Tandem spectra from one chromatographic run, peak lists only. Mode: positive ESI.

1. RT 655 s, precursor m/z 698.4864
698.4874 = 100
427.2153 = 4
321.1425 = 4
295.1144 = 5
265.1027 = 5
251.0921 = 5
211.0869 = 4
197.0787 = 5
190.9020 = 8
181.0819 = 6

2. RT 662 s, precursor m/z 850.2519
429.0891 = 25
371.1011 = 25
359.0273 = 30
357.0672 = 22
356.0712 = 36
355.0699 = 100
299.0612 = 33
285.0072 = 20
281.0525 = 20
223.0625 = 23

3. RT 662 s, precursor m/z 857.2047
857.2067 = 65
855.2056 = 100
358.0678 = 6
357.0693 = 7
356.0653 = 4
355.0711 = 5

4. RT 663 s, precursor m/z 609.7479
609.7443 = 100
607.5263 = 6
607.4426 = 6
355.0660 = 5
310.3133 = 3
283.2647 = 3
163.0724 = 3
137.0572 = 5
125.0200 = 4
107.9678 = 6

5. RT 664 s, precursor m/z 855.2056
855.2081 = 100
373.0998 = 9
371.0995 = 10
360.0316 = 9
358.0735 = 12
357.0669 = 22
356.0713 = 31
355.0695 = 41
285.0109 = 9
223.0621 = 12

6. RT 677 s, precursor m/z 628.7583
628.7596 = 100
625.3923 = 2
625.3062 = 2
545.3654 = 2
255.1193 = 2
237.1088 = 2
221.1163 = 2
209.0825 = 2
197.0760 = 2
190.9012 = 3

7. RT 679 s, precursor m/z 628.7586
628.7584 = 100
625.3882 = 2
325.1554 = 1
237.1071 = 2
197.0787 = 2
195.0981 = 2
184.8895 = 2
158.9637 = 2
123.0416 = 4
80.9498 = 2

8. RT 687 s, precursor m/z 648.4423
648.4415 = 100
646.3823 = 3
645.4722 = 6
481.2408 = 5
321.1429 = 4
239.0853 = 5
237.1105 = 3
181.0821 = 4
137.0569 = 5
123.0400 = 7

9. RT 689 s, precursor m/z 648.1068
648.1057 = 100
646.3480 = 3
309.1635 = 3
239.1216 = 3
239.0883 = 2
211.0942 = 3
193.0844 = 3
179.0673 = 3
147.0057 = 3
123.0410 = 4

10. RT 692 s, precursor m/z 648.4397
648.4406 = 100
646.5046 = 1
621.4138 = 2
525.3593 = 2
237.1105 = 2
209.0779 = 2
197.0769 = 1
184.8920 = 2
123.0428 = 2
80.9483 = 2

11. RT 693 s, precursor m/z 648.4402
648.4405 = 100
438.2899 = 1
390.2597 = 1
253.1024 = 1
235.1307 = 1
216.9242 = 2
209.0772 = 1
195.0986 = 1
181.0821 = 1
123.0410 = 1

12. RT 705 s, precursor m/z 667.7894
667.7875 = 100
665.5641 = 9
665.4604 = 4
665.3428 = 5
311.2975 = 7
307.1495 = 5
255.1240 = 4
237.1132 = 4
191.0307 = 4
177.0904 = 3

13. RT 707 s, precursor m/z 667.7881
667.7872 = 100
665.5670 = 2
665.4240 = 1
353.1913 = 1
311.2922 = 2
293.1423 = 1
255.1176 = 1
181.0816 = 3
123.0408 = 2
107.9685 = 2

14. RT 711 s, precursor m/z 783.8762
783.8701 = 100
782.1876 = 7
781.7128 = 4
781.1866 = 9
481.2393 = 5
309.1314 = 6
243.9421 = 5
233.1749 = 4
216.9219 = 9
209.0787 = 6

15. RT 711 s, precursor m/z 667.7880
667.7879 = 100
665.4363 = 1
665.3555 = 1
389.2570 = 2
311.2967 = 2
251.1175 = 2
239.1244 = 1
237.1114 = 1
223.0950 = 1
162.9993 = 1

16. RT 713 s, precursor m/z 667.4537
667.4531 = 100
496.2733 = 1
311.2921 = 4
309.1284 = 2
237.1106 = 1
226.9490 = 2
181.0812 = 2
158.9655 = 2
132.9895 = 1
123.0431 = 2

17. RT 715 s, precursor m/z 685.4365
685.4352 = 100
667.7977 = 1

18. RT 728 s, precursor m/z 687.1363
687.1359 = 100
685.4358 = 67
123.0411 = 3

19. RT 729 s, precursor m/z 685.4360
685.4341 = 100
683.4501 = 3
679.4532 = 2
283.1138 = 2
223.0916 = 2
198.0880 = 2
197.0798 = 3
132.9868 = 2
107.9678 = 5

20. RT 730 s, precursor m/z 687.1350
687.1345 = 100
685.4354 = 49

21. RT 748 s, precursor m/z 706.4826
706.4809 = 100
704.6343 = 2
703.4419 = 2
329.1530 = 2
226.9481 = 2
203.0294 = 2
184.8875 = 2
181.0809 = 2
137.0516 = 2
123.0429 = 2

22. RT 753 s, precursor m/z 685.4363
685.4349 = 100
683.5961 = 5
683.4327 = 5
365.1968 = 4
325.1558 = 5
255.1176 = 5
226.9466 = 8
181.0826 = 7
158.9635 = 7
123.0384 = 10

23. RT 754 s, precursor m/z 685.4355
685.4341 = 100
683.6118 = 7
683.5775 = 5
683.4420 = 7
683.3545 = 7
283.1192 = 5
237.1085 = 6
226.9511 = 12
181.0797 = 6
107.9679 = 8

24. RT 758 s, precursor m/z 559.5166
559.5167 = 100
557.4150 = 6
557.3014 = 8
226.9501 = 9
197.0754 = 6
195.0990 = 5
181.0842 = 6
137.0582 = 8
123.0413 = 9
90.9765 = 8

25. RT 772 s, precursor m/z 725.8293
725.8295 = 100
723.3433 = 3
706.4780 = 2
686.4406 = 13
685.4355 = 33
226.9522 = 7
209.0797 = 3
184.8856 = 3
179.0669 = 4
123.0409 = 5

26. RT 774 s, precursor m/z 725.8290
725.8296 = 100
687.4543 = 2
686.4401 = 14
685.4309 = 36
554.3792 = 2
333.1639 = 2
226.9537 = 5
216.9225 = 2
158.9632 = 3
123.0379 = 2

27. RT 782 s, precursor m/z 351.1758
351.1800 = 16
349.1827 = 100
237.1075 = 7
223.0964 = 7
221.1082 = 7
179.0665 = 6
80.9484 = 6

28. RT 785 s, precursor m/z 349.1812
349.1837 = 100
347.1699 = 15
235.0950 = 5
193.0830 = 4
90.9768 = 5

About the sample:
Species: Homo sapiens
MS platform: maXis
Preparation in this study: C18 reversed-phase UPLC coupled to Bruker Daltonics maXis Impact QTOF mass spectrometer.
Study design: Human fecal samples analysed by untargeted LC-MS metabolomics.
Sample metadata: material: feces; method: C18 reversed-phase UPLC, Bruker maXis Impact QTOF
Project: ONR - Human- QTOF
Tags: human, fecal
